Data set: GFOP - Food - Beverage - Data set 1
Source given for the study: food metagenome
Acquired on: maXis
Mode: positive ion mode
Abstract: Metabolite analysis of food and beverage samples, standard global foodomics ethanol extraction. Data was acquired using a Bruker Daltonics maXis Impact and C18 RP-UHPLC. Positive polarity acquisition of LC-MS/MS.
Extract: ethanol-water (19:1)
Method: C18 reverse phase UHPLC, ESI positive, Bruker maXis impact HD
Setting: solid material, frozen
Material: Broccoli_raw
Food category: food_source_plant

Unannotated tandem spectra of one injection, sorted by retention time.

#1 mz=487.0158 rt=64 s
|peak_mz|Intensity|
|-----|-----|
|98.976|7|
|116.987|5|
|130.066|100|
|131.070|14|
|177.007|11|
|185.045|22|
|203.055|8|
|207.059|10|
|208.059|8|
|209.053|6|
|213.063|5|
|229.040|24|
|230.041|6|
|231.044|6|
|237.031|8|
|246.047|11|
|264.056|8|
|289.050|12|
|307.064|11|
|316.984|8|
|324.959|6|
|332.959|13|
|342.975|23|
|350.977|10|
|360.982|18|
|391.094|88|
|392.100|14|
|487.016|7|

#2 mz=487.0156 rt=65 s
|peak_mz|Intensity|
|-----|-----|
|98.977|13|
|116.985|6|
|130.065|85|
|131.067|6|
|158.998|13|
|177.007|10|
|185.043|33|
|207.059|10|
|208.063|8|
|209.058|6|
|213.065|8|
|229.043|27|
|231.046|14|
|237.029|9|
|249.060|5|
|263.016|4|
|289.050|13|
|305.023|6|
|307.061|7|
|316.989|7|
|328.011|5|
|332.964|8|
|342.976|22|
|344.966|5|
|360.985|19|
|391.094|100|
|392.098|13|
|487.016|6|

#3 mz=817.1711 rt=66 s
|peak_mz|Intensity|
|-----|-----|
|130.066|13|
|174.039|6|
|207.059|100|
|208.061|10|
|209.057|5|

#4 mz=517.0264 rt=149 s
|peak_mz|Intensity|
|-----|-----|
|116.986|6|
|130.065|5|
|132.080|7|
|160.077|63|
|161.081|7|
|177.053|8|
|185.038|10|
|243.063|5|
|258.047|4|
|259.053|35|
|260.050|5|
|261.059|11|
|285.054|5|
|293.030|5|
|294.067|7|
|301.045|10|
|303.065|6|
|319.058|15|
|332.966|5|
|337.070|21|
|372.986|5|
|421.106|100|
|422.105|22|
|517.023|6|

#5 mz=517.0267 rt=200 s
|peak_mz|Intensity|
|-----|-----|
|98.978|11|
|116.986|14|
|130.066|61|
|131.073|8|
|145.052|16|
|158.995|13|
|160.077|100|
|161.078|13|
|177.007|20|
|185.044|18|
|192.988|7|
|201.007|11|
|201.031|14|
|217.016|17|
|219.019|29|
|228.031|8|
|237.026|26|
|246.045|9|
|263.016|11|
|268.965|10|
|289.053|9|
|298.975|13|
|311.042|12|
|332.961|13|
|360.982|8|
|390.087|37|
|421.105|68|
|422.106|13|

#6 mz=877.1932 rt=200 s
|peak_mz|Intensity|
|-----|-----|
|117.058|5|
|130.066|70|
|131.069|7|
|144.069|6|
|145.051|8|
|147.057|11|
|160.077|12|
|177.049|9|
|205.044|18|
|206.052|57|
|207.057|8|
|237.070|100|
|238.072|15|
|239.067|5|
|399.124|12|

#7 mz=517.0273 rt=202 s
|peak_mz|Intensity|
|-----|-----|
|98.976|12|
|117.059|9|
|130.065|38|
|131.071|7|
|145.053|14|
|158.995|8|
|160.077|100|
|161.080|11|
|167.033|9|
|177.008|19|
|185.043|29|
|201.009|6|
|206.049|6|
|213.038|5|
|217.014|27|
|218.024|6|
|219.018|24|
|232.961|9|
|237.028|27|
|263.018|6|
|276.055|6|
|311.036|5|
|316.987|6|
|342.978|6|
|390.088|44|
|391.092|14|
|421.107|53|
|422.108|9|

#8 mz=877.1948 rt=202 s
|peak_mz|Intensity|
|-----|-----|
|117.057|6|
|130.066|65|
|131.069|9|
|144.072|5|
|145.052|4|
|147.057|12|
|160.077|12|
|177.048|11|
|189.050|4|
|205.043|18|
|206.052|52|
|207.055|10|
|237.069|100|
|238.073|11|
|399.124|9|

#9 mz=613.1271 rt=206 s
|peak_mz|Intensity|
|-----|-----|
|127.040|11|
|145.051|7|
|159.030|8|
|162.038|100|
|163.041|11|
|204.044|5|
|231.051|6|
|410.092|13|

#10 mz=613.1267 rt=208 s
|peak_mz|Intensity|
|-----|-----|
|109.029|4|
|127.039|8|
|145.051|7|
|159.030|7|
|162.038|100|
|163.040|11|
|164.032|4|
|231.049|6|
|410.091|14|

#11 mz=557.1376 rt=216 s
|peak_mz|Intensity|
|-----|-----|
|159.069|6|
|160.022|56|
|161.026|6|
|192.049|100|
|193.052|12|

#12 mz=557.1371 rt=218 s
|peak_mz|Intensity|
|-----|-----|
|159.069|6|
|160.023|63|
|161.025|8|
|192.049|100|
|193.052|11|
|194.045|4|

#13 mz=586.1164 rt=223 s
|peak_mz|Intensity|
|-----|-----|
|159.069|4|
|160.023|41|
|161.026|6|
|192.048|100|
|193.052|13|

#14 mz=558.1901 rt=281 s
|peak_mz|Intensity|
|-----|-----|
|145.053|10|
|146.061|5|
|160.076|100|
|161.078|17|
|172.076|12|
|173.085|24|
|199.086|6|
|231.058|11|
|232.065|8|
|249.070|31|
|250.079|5|
|287.115|6|
|348.119|5|

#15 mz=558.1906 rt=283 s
|peak_mz|Intensity|
|-----|-----|
|145.050|5|
|160.076|100|
|161.081|8|
|172.075|15|
|173.083|27|
|199.087|8|
|231.059|21|
|232.060|6|
|249.070|36|
|250.072|7|
|251.073|5|
|287.117|8|
|315.129|5|
|348.119|11|
|365.116|5|

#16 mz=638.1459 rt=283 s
|peak_mz|Intensity|
|-----|-----|
|145.053|7|
|160.077|100|
|161.080|9|
|172.076|11|
|173.081|15|
|231.061|29|
|249.070|51|
|250.073|8|
|287.115|5|

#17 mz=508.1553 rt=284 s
|peak_mz|Intensity|
|-----|-----|
|314.077|6|
|315.082|100|
|316.086|36|
|317.075|7|
|346.101|41|
|347.104|16|
|348.106|6|

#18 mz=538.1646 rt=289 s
|peak_mz|Intensity|
|-----|-----|
|345.093|100|
|346.099|27|
|376.112|31|
|377.113|8|
|507.136|5|
|538.165|11|

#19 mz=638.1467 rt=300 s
|peak_mz|Intensity|
|-----|-----|
|128.049|5|
|130.065|10|
|142.065|12|
|143.073|6|
|145.053|13|
|160.076|100|
|161.078|13|
|173.085|36|
|174.091|5|
|200.042|13|
|216.088|6|
|217.043|35|
|218.052|62|
|219.061|7|
|231.061|37|
|243.096|11|
|249.071|93|
|250.072|15|
|257.108|17|
|273.106|8|
|289.132|6|
|316.092|21|
|317.093|12|
|334.101|34|
|348.123|11|
|364.111|8|
|365.119|8|
|496.153|5|

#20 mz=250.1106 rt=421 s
|peak_mz|Intensity|
|-----|-----|
|81.073|15|
|91.055|8|
|109.104|7|
|118.922|20|
|136.932|82|
|154.943|100|
|164.968|10|
|172.953|83|
|182.974|28|
|190.964|56|
|200.985|36|
|208.976|5|
|218.994|44|
|228.980|6|
|246.990|5|

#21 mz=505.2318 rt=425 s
|peak_mz|Intensity|
|-----|-----|
|124.940|10|
|170.983|36|
|176.993|6|
|195.007|6|
|201.049|4|
|227.012|7|
|313.276|8|
|314.282|4|
|335.261|34|
|336.261|6|
|459.190|24|
|460.193|7|
|505.229|100|

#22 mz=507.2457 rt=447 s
|peak_mz|Intensity|
|-----|-----|
|124.939|7|
|170.981|43|
|227.004|5|
|325.213|5|
|337.273|17|
|379.774|5|
|461.205|16|
|507.245|100|

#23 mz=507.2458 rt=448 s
|peak_mz|Intensity|
|-----|-----|
|95.087|5|
|124.938|18|
|170.980|47|
|198.974|5|
|227.007|9|
|263.033|6|
|337.275|14|
|338.275|5|
|461.201|12|
|479.228|5|
|505.225|4|
|507.248|100|

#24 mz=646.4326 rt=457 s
|peak_mz|Intensity|
|-----|-----|
|183.043|5|
|184.170|41|
|185.173|6|
|222.187|12|
|240.196|96|
|241.199|11|
|258.208|36|
|335.257|7|
|518.421|100|
|519.423|39|
|520.424|8|
|536.434|4|
|644.428|48|
|646.433|5|

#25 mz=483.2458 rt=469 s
|peak_mz|Intensity|
|-----|-----|
|98.986|6|
|124.940|5|
|170.981|27|
|263.030|7|
|313.274|16|
|337.280|5|
|437.203|38|
|438.212|12|
|483.245|100|

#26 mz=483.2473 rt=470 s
|peak_mz|Intensity|
|-----|-----|
|124.939|9|
|148.998|9|
|170.982|28|
|183.041|6|
|227.004|7|
|313.274|22|
|437.204|46|
|438.207|16|
|483.248|100|

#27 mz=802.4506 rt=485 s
|peak_mz|Intensity|
|-----|-----|
|183.043|15|
|184.065|5|
|201.052|6|
|261.219|5|
|262.183|6|
|278.179|5|
|279.165|6|
|280.193|9|
|297.173|11|
|298.201|6|
|318.211|5|
|324.184|5|
|335.259|16|
|336.259|5|
|342.189|16|
|354.228|7|
|380.206|9|
|398.220|82|
|399.219|20|
|400.224|6|
|416.228|28|
|524.223|5|
|676.370|7|
|676.441|100|
|677.444|40|
|678.452|15|
|708.465|5|
|802.454|22|

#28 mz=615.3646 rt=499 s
|peak_mz|Intensity|
|-----|-----|
|93.073|7|
|107.086|10|
|109.102|30|
|119.086|5|
|121.103|6|
|135.117|8|
|155.108|7|
|173.112|6|
|183.042|8|
|261.222|9|
|336.262|7|
|489.358|100|
|490.367|35|
|491.362|6|
|517.389|8|

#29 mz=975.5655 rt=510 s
|peak_mz|Intensity|
|-----|-----|
|612.474|2|
|681.349|4|
|697.343|2|
|698.354|2|
|973.550|2|
|975.564|100|

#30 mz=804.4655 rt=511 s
|peak_mz|Intensity|
|-----|-----|
|184.073|17|
|231.158|8|
|262.181|6|
|280.181|6|
|281.183|7|
|296.188|8|
|297.171|24|
|304.260|12|
|335.262|7|
|337.274|18|
|342.194|14|
|343.196|8|
|354.225|11|
|380.212|7|
|398.220|76|
|399.228|13|
|416.232|30|
|417.228|6|
|501.391|7|
|650.462|6|
|678.457|100|
|679.375|6|
|679.459|47|
|680.461|19|
|689.370|12|
|743.448|12|
|801.468|12|
|804.468|32|

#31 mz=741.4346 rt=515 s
|peak_mz|Intensity|
|-----|-----|
|109.103|4|
|118.086|7|
|121.102|5|
|123.045|16|
|183.044|10|
|189.165|8|
|217.161|11|
|235.171|13|
|263.166|100|
|264.167|18|
|281.175|21|
|335.260|27|
|336.259|5|
|337.199|22|
|338.206|7|
|573.487|5|
|597.416|58|
|598.418|20|
|615.425|45|
|616.434|21|
|617.433|6|

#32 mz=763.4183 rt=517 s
|peak_mz|Intensity|
|-----|-----|
|149.000|5|
|184.075|12|
|313.264|5|
|337.204|8|
|505.387|6|
|507.406|6|
|637.410|100|
|638.410|38|
|639.413|7|
|655.419|9|
|656.438|7|
|763.418|81|

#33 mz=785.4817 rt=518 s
|peak_mz|Intensity|
|-----|-----|
|159.121|2|
|183.044|2|
|184.074|5|
|275.200|5|
|304.264|2|
|335.259|5|
|489.361|4|
|491.266|9|
|492.260|4|
|535.282|4|
|536.293|3|
|543.400|5|
|544.409|3|
|599.508|2|
|601.523|2|
|609.453|4|
|610.453|2|
|645.430|3|
|659.453|2|
|660.466|2|
|661.469|2|
|665.453|2|
|783.456|2|
|785.482|100|

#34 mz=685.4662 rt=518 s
|peak_mz|Intensity|
|-----|-----|
|335.224|7|
|351.216|16|
|407.237|6|
|682.438|27|
|683.451|28|
|685.466|100|

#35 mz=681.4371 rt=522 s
|peak_mz|Intensity|
|-----|-----|
|148.996|4|
|315.195|4|
|331.190|9|
|332.194|5|
|389.234|6|
|535.398|7|
|557.385|8|
|621.284|4|
|623.201|14|
|624.207|9|
|625.209|5|
|626.201|4|
|678.328|4|
|679.382|4|
|679.480|4|
|681.432|100|

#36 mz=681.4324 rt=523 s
|peak_mz|Intensity|
|-----|-----|
|315.196|4|
|331.190|9|
|332.196|6|
|333.207|5|
|335.261|4|
|373.235|4|
|387.217|6|
|389.227|5|
|528.420|5|
|535.396|4|
|557.381|4|
|558.403|3|
|623.189|6|
|625.206|4|
|653.245|4|
|679.406|3|
|679.471|5|
|681.437|100|

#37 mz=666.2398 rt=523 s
|peak_mz|Intensity|
|-----|-----|
|516.185|6|
|537.409|7|
|541.389|6|
|542.197|9|
|542.415|5|
|543.200|6|
|545.203|7|
|551.212|5|
|561.201|10|
|571.173|6|
|572.204|5|
|588.208|12|
|589.196|19|
|590.200|11|
|598.186|7|
|599.196|8|
|605.321|11|
|606.303|5|
|616.200|29|
|617.196|15|
|621.227|7|
|622.031|75|
|622.229|8|
|623.032|8|
|648.229|100|
|649.235|38|
|650.230|6|
|666.240|62|

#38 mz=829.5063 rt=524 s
|peak_mz|Intensity|
|-----|-----|
|184.074|8|
|188.071|3|
|313.275|4|
|333.204|2|
|335.263|4|
|349.239|2|
|507.403|2|
|519.293|8|
|529.253|2|
|551.279|3|
|573.495|2|
|611.475|3|
|667.487|3|
|669.504|2|
|738.503|3|
|752.501|2|
|826.482|5|
|827.489|7|
|829.507|100|

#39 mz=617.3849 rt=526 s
|peak_mz|Intensity|
|-----|-----|
|109.101|7|
|135.115|4|
|289.944|4|
|331.954|8|
|351.957|4|
|393.969|15|
|413.978|9|
|415.971|13|
|455.986|15|
|457.979|4|
|475.993|15|
|477.989|34|
|491.374|30|
|492.375|10|
|493.383|4|
|519.405|17|
|520.404|6|
|539.244|100|
|540.005|71|
|540.247|36|
|541.249|6|
|558.015|30|

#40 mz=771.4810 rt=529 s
|peak_mz|Intensity|
|-----|-----|
|119.087|7|
|184.069|7|
|275.204|12|
|277.172|8|
|335.261|9|
|337.274|8|
|531.407|13|
|532.411|10|
|611.431|18|
|612.435|7|
|625.442|8|
|627.462|26|
|628.466|9|
|629.459|8|
|643.454|19|
|644.492|8|
|645.402|9|
|645.472|80|
|646.477|32|
|647.430|25|
|647.478|14|
|648.463|9|
|651.420|10|
|753.456|9|
|754.467|8|
|769.458|17|
|769.482|20|
|771.474|100|

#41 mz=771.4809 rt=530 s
|peak_mz|Intensity|
|-----|-----|
|149.000|8|
|184.076|6|
|273.187|6|
|275.200|6|
|277.184|9|
|335.263|6|
|337.275|5|
|491.374|6|
|529.393|6|
|531.401|9|
|611.428|20|
|612.430|7|
|625.450|7|
|627.461|11|
|629.478|9|
|643.461|16|
|644.459|7|
|644.499|6|
|645.469|61|
|646.469|21|
|647.438|11|
|647.470|13|
|648.468|7|
|651.423|6|
|753.465|8|
|769.423|12|
|769.465|14|
|771.476|100|

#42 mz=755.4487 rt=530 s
|peak_mz|Intensity|
|-----|-----|
|109.103|9|
|137.061|28|
|138.061|4|
|183.042|6|
|184.073|19|
|231.175|12|
|249.186|23|
|250.185|5|
|273.186|6|
|275.195|6|
|277.182|100|
|278.185|20|
|291.196|9|
|295.195|8|
|337.273|5|
|351.217|13|
|609.450|5|
|611.430|88|
|612.437|34|
|613.442|9|
|626.452|11|
|627.449|6|
|628.463|4|
|629.450|11|
|630.484|7|

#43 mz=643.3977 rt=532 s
|peak_mz|Intensity|
|-----|-----|
|81.071|4|
|93.071|4|
|95.088|10|
|107.084|5|
|121.102|7|
|135.117|5|
|147.117|8|
|165.127|8|
|183.043|6|
|257.176|5|
|261.225|4|
|517.389|100|
|518.393|35|
|519.396|8|

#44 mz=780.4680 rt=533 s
|peak_mz|Intensity|
|-----|-----|
|183.041|8|
|184.071|4|
|231.162|5|
|278.175|5|
|280.192|7|
|296.183|7|
|297.172|12|
|313.275|19|
|324.178|6|
|342.191|15|
|354.229|9|
|380.210|8|
|381.213|4|
|398.218|68|
|399.221|13|
|416.229|25|
|417.229|5|
|636.449|4|
|651.423|15|
|652.433|11|
|654.457|100|
|655.464|43|
|656.460|9|
|777.434|12|
|778.436|9|
|780.465|23|

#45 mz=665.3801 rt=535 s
|peak_mz|Intensity|
|-----|-----|
|148.998|34|
|167.009|4|
|317.210|7|
|373.239|8|
|387.156|7|
|465.238|4|
|517.390|10|
|518.392|5|
|539.372|100|
|540.374|37|
|541.382|10|
|557.383|8|
|665.378|62|

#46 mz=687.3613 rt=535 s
|peak_mz|Intensity|
|-----|-----|
|170.982|6|
|245.114|14|
|246.120|1|
|323.199|6|
|324.197|1|
|331.191|2|
|335.258|1|
|337.275|1|
|351.215|5|
|387.156|13|
|387.213|1|
|388.161|4|
|407.242|3|
|409.136|14|
|410.138|2|
|465.239|4|
|487.221|4|
|488.220|1|
|517.387|3|
|563.361|1|
|683.450|3|
|684.369|1|
|684.455|20|
|685.376|1|
|685.464|22|
|687.362|100|

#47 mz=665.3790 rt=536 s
|peak_mz|Intensity|
|-----|-----|
|148.998|38|
|317.207|6|
|373.234|4|
|387.158|6|
|437.211|4|
|465.238|7|
|517.388|14|
|518.389|5|
|539.372|100|
|540.376|42|
|541.380|11|
|557.381|9|
|622.027|5|
|665.379|63|

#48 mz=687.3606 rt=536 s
|peak_mz|Intensity|
|-----|-----|
|170.985|4|
|245.113|13|
|246.112|2|
|323.198|6|
|331.186|2|
|335.225|3|
|351.210|8|
|352.221|3|
|387.152|14|
|388.159|2|
|389.224|3|
|407.240|5|
|409.134|15|
|410.140|4|
|465.237|2|
|487.215|6|
|517.395|8|
|518.384|2|
|563.371|6|
|564.387|2|
|587.397|2|
|625.203|4|
|626.202|2|
|683.450|8|
|684.314|2|
|684.454|42|
|685.465|39|
|687.360|100|

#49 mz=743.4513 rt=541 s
|peak_mz|Intensity|
|-----|-----|
|123.045|9|
|148.997|15|
|149.099|5|
|183.044|10|
|189.163|10|
|201.055|5|
|217.159|18|
|235.171|26|
|263.165|100|
|264.166|19|
|277.181|6|
|281.173|21|
|308.295|6|
|337.199|21|
|337.276|32|
|338.209|8|
|338.280|6|
|465.243|11|
|573.487|8|
|574.492|6|
|599.430|74|
|599.504|11|
|600.438|34|
|617.442|53|
|618.445|31|
|619.455|11|
|741.487|7|
|743.460|37|

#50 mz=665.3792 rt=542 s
|peak_mz|Intensity|
|-----|-----|
|148.998|66|
|183.041|10|
|315.195|23|
|371.224|16|
|387.151|12|
|517.387|15|
|521.423|31|
|539.371|100|
|540.378|32|
|541.390|48|
|542.389|11|
|543.404|45|
|544.395|8|
|557.370|13|
|622.030|69|
|623.027|13|
|662.471|9|
|663.483|10|
|665.385|83|

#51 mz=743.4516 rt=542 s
|peak_mz|Intensity|
|-----|-----|
|121.106|6|
|123.045|16|
|147.118|4|
|148.999|13|
|161.135|5|
|183.042|10|
|189.165|16|
|217.161|8|
|235.171|19|
|263.165|100|
|264.169|16|
|281.175|19|
|337.201|17|
|337.274|21|
|338.204|5|
|338.275|6|
|465.239|5|
|573.493|9|
|599.432|45|
|600.432|21|
|601.445|5|
|617.443|45|
|618.445|15|
|619.446|12|
|621.484|4|
|647.434|7|
|687.365|5|
|743.459|31|
